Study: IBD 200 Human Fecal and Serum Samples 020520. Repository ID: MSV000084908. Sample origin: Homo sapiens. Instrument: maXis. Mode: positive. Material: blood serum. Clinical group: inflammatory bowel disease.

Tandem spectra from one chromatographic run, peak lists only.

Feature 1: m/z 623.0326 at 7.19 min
| 540.007 | 100.0 |
| 623.030 | 97.4 |
| 477.990 | 39.3 |
| 558.017 | 25.9 |
| 475.994 | 25.0 |
| 393.971 | 18.6 |
| 455.983 | 16.9 |
| 331.952 | 10.6 |
| 541.009 | 8.5 |
| 413.977 | 7.6 |
| 415.972 | 7.0 |
| 373.967 | 5.7 |
| 289.945 | 5.6 |
| 457.989 | 5.2 |
| 520.010 | 5.1 |
| 351.957 | 4.9 |
| 290.922 | 4.2 |
| 353.957 | 4.2 |

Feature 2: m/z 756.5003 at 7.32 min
| 184.073 | 100.0 |
| 753.438 | 7.5 |
| 754.436 | 6.8 |
| 577.240 | 4.1 |
| 89.059 | 3.4 |
| 114.087 | 3.3 |
| 697.465 | 3.2 |

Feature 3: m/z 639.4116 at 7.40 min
| 639.410 | 100.0 |
| 133.092 | 4.6 |
| 637.389 | 3.3 |
| 197.984 | 3.2 |
| 556.874 | 3.2 |

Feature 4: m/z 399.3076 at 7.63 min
| 399.309 | 100.0 |
| 321.206 | 15.9 |
| 339.218 | 11.5 |
| 86.097 | 10.3 |
| 184.076 | 6.7 |
| 313.200 | 5.9 |
| 322.214 | 5.9 |
| 181.023 | 3.6 |
| 340.221 | 3.6 |
| 357.242 | 3.6 |
| 341.169 | 3.5 |

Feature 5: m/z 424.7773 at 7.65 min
| 343.196 | 100.0 |
| 344.199 | 35.1 |
| 417.317 | 25.8 |
| 361.206 | 18.1 |
| 345.207 | 17.6 |
| 264.267 | 16.6 |
| 86.096 | 14.6 |
| 184.073 | 12.4 |
| 162.948 | 11.2 |
| 321.214 | 10.3 |
| 163.015 | 9.2 |
| 346.213 | 9.1 |
| 237.110 | 8.5 |
| 243.133 | 6.6 |
| 124.999 | 6.4 |
| 141.047 | 5.9 |

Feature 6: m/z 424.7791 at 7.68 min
| 343.194 | 100.0 |
| 345.208 | 29.9 |
| 344.200 | 23.7 |
| 363.224 | 11.1 |
| 86.097 | 10.9 |
| 361.201 | 10.1 |
| 341.245 | 8.8 |
| 163.014 | 8.0 |
| 184.071 | 6.7 |
| 347.185 | 6.1 |
| 188.929 | 5.1 |
| 240.032 | 4.5 |
| 417.317 | 4.5 |
| 220.938 | 4.3 |
| 247.240 | 3.9 |
| 264.269 | 3.9 |
| 389.335 | 3.6 |

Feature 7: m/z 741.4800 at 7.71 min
| 184.074 | 100.0 |
| 427.268 | 11.3 |
| 741.484 | 9.1 |
| 257.179 | 9.0 |
| 185.073 | 6.2 |
| 89.061 | 4.6 |

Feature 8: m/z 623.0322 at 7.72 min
| 623.032 | 100.0 |
| 540.006 | 76.7 |
| 477.991 | 28.5 |
| 558.018 | 26.9 |
| 455.987 | 13.9 |
| 413.973 | 13.7 |
| 393.974 | 13.5 |
| 541.010 | 12.2 |
| 475.993 | 10.6 |
| 415.976 | 8.6 |
| 184.072 | 7.9 |
| 331.954 | 7.3 |
| 290.932 | 5.7 |
| 269.936 | 5.4 |
| 559.028 | 5.3 |
| 351.958 | 4.1 |
| 395.967 | 4.0 |
| 289.944 | 3.6 |
| 311.951 | 3.5 |

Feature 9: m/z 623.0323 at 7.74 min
| 623.031 | 100.0 |
| 540.006 | 86.3 |
| 477.992 | 35.9 |
| 558.017 | 30.3 |
| 475.996 | 21.3 |
| 455.985 | 12.6 |
| 393.971 | 12.4 |
| 184.072 | 7.9 |
| 331.952 | 7.1 |
| 478.983 | 6.8 |
| 413.979 | 6.2 |
| 351.957 | 5.9 |
| 415.975 | 4.8 |
| 353.958 | 4.7 |
| 457.982 | 4.5 |
| 269.998 | 3.8 |
| 289.939 | 3.5 |

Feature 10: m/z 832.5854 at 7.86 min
| 832.580 | 100.0 |
| 184.074 | 80.9 |
| 649.518 | 76.0 |
| 773.509 | 54.1 |
| 651.535 | 32.2 |
| 774.515 | 29.4 |
| 775.523 | 29.0 |
| 146.983 | 25.1 |
| 650.514 | 24.1 |
| 652.594 | 18.2 |
| 776.591 | 13.6 |
| 627.532 | 12.8 |
| 86.096 | 9.9 |
| 506.369 | 8.5 |
| 778.598 | 7.6 |
| 341.302 | 6.8 |
| 629.539 | 6.2 |
| 653.596 | 6.2 |
| 630.558 | 5.8 |
| 777.601 | 5.4 |
| 796.997 | 4.8 |
| 810.596 | 4.8 |
| 829.696 | 4.7 |

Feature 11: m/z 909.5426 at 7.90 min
| 283.019 | 100.0 |
| 909.542 | 42.6 |
| 782.570 | 39.8 |
| 649.522 | 21.7 |
| 783.570 | 16.9 |
| 133.089 | 13.2 |
| 146.980 | 12.2 |
| 184.075 | 12.2 |
| 907.534 | 10.7 |
| 837.688 | 9.9 |
| 627.538 | 9.7 |
| 629.544 | 8.9 |
| 723.503 | 8.5 |
| 506.364 | 7.8 |
| 628.540 | 7.8 |
| 86.097 | 7.5 |
| 576.343 | 6.8 |
| 373.207 | 6.7 |
| 619.722 | 6.5 |
| 655.561 | 6.2 |
| 107.967 | 5.9 |
| 270.980 | 5.8 |
| 140.066 | 5.7 |
| 80.948 | 5.6 |
| 478.338 | 5.6 |
| 660.819 | 5.5 |
| 724.490 | 5.5 |
| 790.573 | 5.5 |
| 467.276 | 5.5 |
| 286.994 | 5.3 |
| 325.009 | 5.2 |
| 203.050 | 5.1 |
| 526.341 | 5.0 |
| 832.574 | 4.9 |
| 211.133 | 4.7 |
| 778.600 | 4.7 |

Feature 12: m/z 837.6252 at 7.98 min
| 184.073 | 100.0 |
| 834.595 | 44.7 |
| 835.596 | 37.5 |
| 651.535 | 29.5 |
| 775.521 | 26.2 |
| 835.661 | 23.9 |
| 833.593 | 22.6 |
| 776.589 | 20.2 |
| 776.523 | 19.9 |
| 652.601 | 19.7 |
| 146.983 | 14.0 |
| 782.571 | 12.9 |
| 777.593 | 11.9 |
| 774.502 | 11.1 |
| 650.518 | 10.8 |
| 629.573 | 10.2 |
| 478.327 | 9.8 |
| 778.617 | 9.3 |
| 86.097 | 8.9 |
| 652.516 | 8.6 |
| 777.531 | 7.0 |
| 783.568 | 6.9 |
| 653.594 | 6.4 |
| 185.079 | 6.3 |
| 599.491 | 5.4 |
| 504.352 | 4.7 |
| 148.988 | 4.2 |
| 191.131 | 4.2 |
| 577.508 | 4.2 |
| 778.544 | 4.2 |
| 506.339 | 4.1 |

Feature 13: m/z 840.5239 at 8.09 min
| 184.074 | 100.0 |
| 782.563 | 37.1 |
| 837.667 | 21.0 |
| 836.617 | 20.4 |
| 185.076 | 15.7 |
| 837.624 | 14.6 |
| 778.596 | 12.4 |
| 783.587 | 11.6 |
| 836.680 | 10.8 |
| 723.495 | 10.5 |
| 86.097 | 9.7 |
| 654.618 | 9.2 |
| 146.980 | 8.3 |
| 133.088 | 7.2 |
| 577.521 | 7.1 |
| 777.597 | 6.9 |
| 838.610 | 5.7 |
| 838.705 | 5.7 |
| 535.325 | 5.0 |
| 89.061 | 4.6 |
| 334.954 | 4.6 |
| 781.594 | 4.2 |

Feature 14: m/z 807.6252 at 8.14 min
| 184.074 | 100.0 |
| 185.077 | 2.8 |

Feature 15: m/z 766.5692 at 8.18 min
| 184.074 | 100.0 |
| 185.077 | 11.8 |
| 186.076 | 10.7 |
| 762.601 | 6.4 |
| 707.497 | 4.2 |
| 708.502 | 3.7 |
| 187.078 | 3.3 |
| 709.541 | 3.2 |
| 124.999 | 3.1 |
| 99.082 | 3.0 |
| 87.046 | 2.6 |
| 146.983 | 2.5 |
| 607.004 | 2.4 |

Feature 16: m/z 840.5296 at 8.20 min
| 184.074 | 100.0 |
| 782.561 | 45.2 |
| 783.566 | 17.4 |
| 836.600 | 12.5 |
| 837.610 | 11.3 |
| 837.670 | 8.0 |
| 146.982 | 7.8 |
| 185.076 | 7.8 |
| 577.509 | 6.6 |
| 653.612 | 5.9 |
| 654.610 | 5.4 |
| 778.595 | 5.4 |
| 781.621 | 5.4 |
| 777.612 | 5.1 |
| 724.491 | 4.9 |
| 838.684 | 4.3 |
| 578.516 | 4.1 |
| 840.528 | 3.6 |
| 780.565 | 3.3 |
| 655.624 | 3.2 |
| 779.579 | 3.2 |
| 653.543 | 3.1 |
| 723.490 | 3.1 |

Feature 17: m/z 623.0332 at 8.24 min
| 623.032 | 100.0 |
| 540.006 | 82.4 |
| 477.990 | 35.1 |
| 475.993 | 27.9 |
| 558.017 | 27.6 |
| 455.986 | 20.2 |
| 415.969 | 13.5 |
| 393.975 | 11.7 |
| 413.975 | 11.4 |
| 541.008 | 10.6 |
| 331.953 | 8.5 |
| 290.926 | 6.2 |
| 309.950 | 6.0 |
| 395.969 | 5.9 |
| 478.979 | 5.9 |
| 289.946 | 5.7 |
| 559.023 | 5.5 |
| 371.963 | 5.0 |
| 352.943 | 4.8 |
| 247.934 | 4.6 |
| 373.968 | 4.5 |
| 269.936 | 4.4 |
| 457.980 | 4.2 |
| 416.961 | 4.0 |

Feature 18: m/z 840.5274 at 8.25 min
| 184.074 | 100.0 |
| 782.571 | 37.5 |
| 783.567 | 24.0 |
| 837.621 | 14.4 |
| 185.075 | 13.6 |
| 836.611 | 13.4 |
| 723.489 | 12.5 |
| 837.690 | 12.0 |
| 146.982 | 10.9 |
| 778.589 | 10.5 |
| 838.642 | 10.4 |
| 777.599 | 9.1 |
| 653.543 | 6.9 |
| 840.538 | 6.8 |
| 599.495 | 6.1 |
| 652.594 | 5.9 |
| 780.558 | 5.2 |
| 784.541 | 5.2 |
| 577.507 | 5.1 |
| 785.577 | 4.7 |
| 177.110 | 4.6 |
| 781.622 | 4.0 |
| 104.107 | 3.7 |

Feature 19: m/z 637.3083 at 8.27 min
| 581.243 | 100.0 |
| 337.026 | 36.1 |
| 582.240 | 35.5 |
| 393.085 | 33.1 |
| 525.189 | 18.9 |
| 637.305 | 16.3 |
| 526.180 | 11.8 |
| 189.162 | 9.4 |
| 239.049 | 7.6 |
| 583.261 | 7.4 |
| 469.113 | 7.4 |
| 226.960 | 5.5 |
| 338.028 | 5.2 |
| 566.555 | 4.4 |
| 394.086 | 4.3 |
| 446.782 | 4.2 |
| 337.198 | 4.2 |
| 526.232 | 4.2 |

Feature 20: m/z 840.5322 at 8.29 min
| 184.074 | 100.0 |
| 782.564 | 45.6 |
| 836.624 | 14.0 |
| 783.579 | 12.9 |
| 837.677 | 11.8 |
| 723.491 | 11.4 |
| 185.077 | 9.9 |
| 837.617 | 9.1 |
| 599.506 | 8.0 |
| 146.985 | 7.3 |
| 840.529 | 7.1 |
| 724.489 | 6.9 |
| 778.595 | 6.2 |
| 838.691 | 6.2 |
| 654.626 | 6.0 |
| 838.621 | 5.8 |
| 777.604 | 5.7 |
| 147.102 | 5.5 |
| 86.098 | 5.3 |
| 784.570 | 4.5 |
| 777.523 | 4.4 |
| 577.519 | 4.3 |
| 526.320 | 4.1 |
| 578.503 | 3.9 |
| 779.606 | 3.9 |
| 281.043 | 3.7 |
| 726.531 | 3.6 |
| 836.715 | 3.4 |
| 624.585 | 3.2 |
| 184.039 | 3.1 |

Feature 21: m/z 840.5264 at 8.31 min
| 184.073 | 100.0 |
| 782.566 | 47.6 |
| 836.604 | 16.5 |
| 146.982 | 15.4 |
| 723.495 | 14.6 |
| 783.564 | 10.3 |
| 837.612 | 9.6 |
| 836.679 | 9.3 |
| 89.060 | 9.0 |
| 837.683 | 8.4 |
| 653.607 | 7.6 |
| 599.503 | 7.1 |
| 778.604 | 6.3 |
| 577.525 | 5.8 |
| 777.522 | 5.6 |
| 838.652 | 5.6 |
| 631.556 | 4.7 |
| 777.597 | 4.7 |
| 653.555 | 4.3 |
| 837.558 | 4.2 |
| 147.107 | 4.1 |
| 186.077 | 4.1 |
| 779.631 | 3.9 |
| 185.079 | 3.8 |
| 655.568 | 3.5 |
| 86.097 | 3.4 |
| 824.987 | 3.4 |
| 506.361 | 3.2 |
| 784.579 | 3.2 |
| 567.346 | 3.1 |

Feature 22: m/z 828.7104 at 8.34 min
| 184.074 | 100.0 |
| 649.518 | 49.5 |
| 773.510 | 38.6 |
| 146.982 | 18.5 |
| 627.535 | 14.2 |
| 650.522 | 13.5 |
| 775.531 | 13.4 |
| 774.515 | 9.1 |
| 651.524 | 7.8 |
| 86.094 | 6.0 |
| 641.593 | 4.7 |
| 89.058 | 4.4 |
| 628.542 | 3.7 |

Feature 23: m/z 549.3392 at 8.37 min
| 549.340 | 100.0 |
| 331.216 | 12.8 |
| 506.358 | 10.3 |
| 313.210 | 9.0 |
| 295.196 | 7.9 |
| 343.200 | 7.6 |
| 513.296 | 7.4 |
| 337.191 | 6.2 |
| 493.229 | 5.4 |
| 291.163 | 5.3 |

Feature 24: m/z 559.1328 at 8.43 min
| 559.131 | 100.0 |
| 357.068 | 7.0 |
| 283.190 | 4.0 |
| 318.190 | 2.9 |
| 478.317 | 2.9 |
| 301.059 | 2.9 |
| 64.978 | 2.7 |

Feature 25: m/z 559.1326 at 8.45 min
| 559.132 | 100.0 |
| 357.070 | 5.2 |
| 196.140 | 2.8 |

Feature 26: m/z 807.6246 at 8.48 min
| 184.074 | 100.0 |
| 185.078 | 5.1 |

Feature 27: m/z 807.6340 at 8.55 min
| 184.074 | 100.0 |
| 185.077 | 3.4 |

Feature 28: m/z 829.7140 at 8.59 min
| 184.074 | 100.0 |
| 773.508 | 29.2 |
| 649.516 | 27.2 |
| 146.982 | 14.8 |
| 774.514 | 12.9 |
| 651.541 | 11.9 |
| 775.531 | 10.0 |
| 650.519 | 9.4 |
| 86.097 | 7.8 |
| 627.534 | 7.5 |
| 650.580 | 5.8 |
| 776.582 | 5.4 |
| 652.613 | 5.1 |
| 629.559 | 5.0 |
| 177.112 | 4.7 |
| 775.487 | 4.5 |
| 776.528 | 3.9 |
| 774.578 | 3.6 |
| 775.594 | 3.3 |
| 341.292 | 3.3 |
| 185.080 | 3.1 |
| 109.064 | 3.0 |
| 767.578 | 2.9 |
| 81.070 | 2.8 |
| 147.103 | 2.6 |
| 83.089 | 2.5 |

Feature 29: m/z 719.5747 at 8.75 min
| 184.073 | 100.0 |
| 147.101 | 13.0 |
| 103.075 | 10.2 |
| 129.092 | 10.0 |
| 134.089 | 5.9 |
| 461.280 | 5.6 |
| 177.107 | 5.5 |
| 185.078 | 5.3 |
| 297.689 | 4.3 |
| 719.573 | 4.3 |

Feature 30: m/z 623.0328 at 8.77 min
| 623.031 | 100.0 |
| 540.007 | 74.7 |
| 558.018 | 20.8 |
| 477.988 | 18.7 |
| 455.985 | 15.6 |
| 541.006 | 7.9 |
| 393.973 | 6.7 |
| 475.989 | 6.4 |
| 413.980 | 6.3 |
| 415.973 | 6.2 |
| 457.990 | 4.3 |
| 269.939 | 4.1 |
| 349.956 | 3.6 |
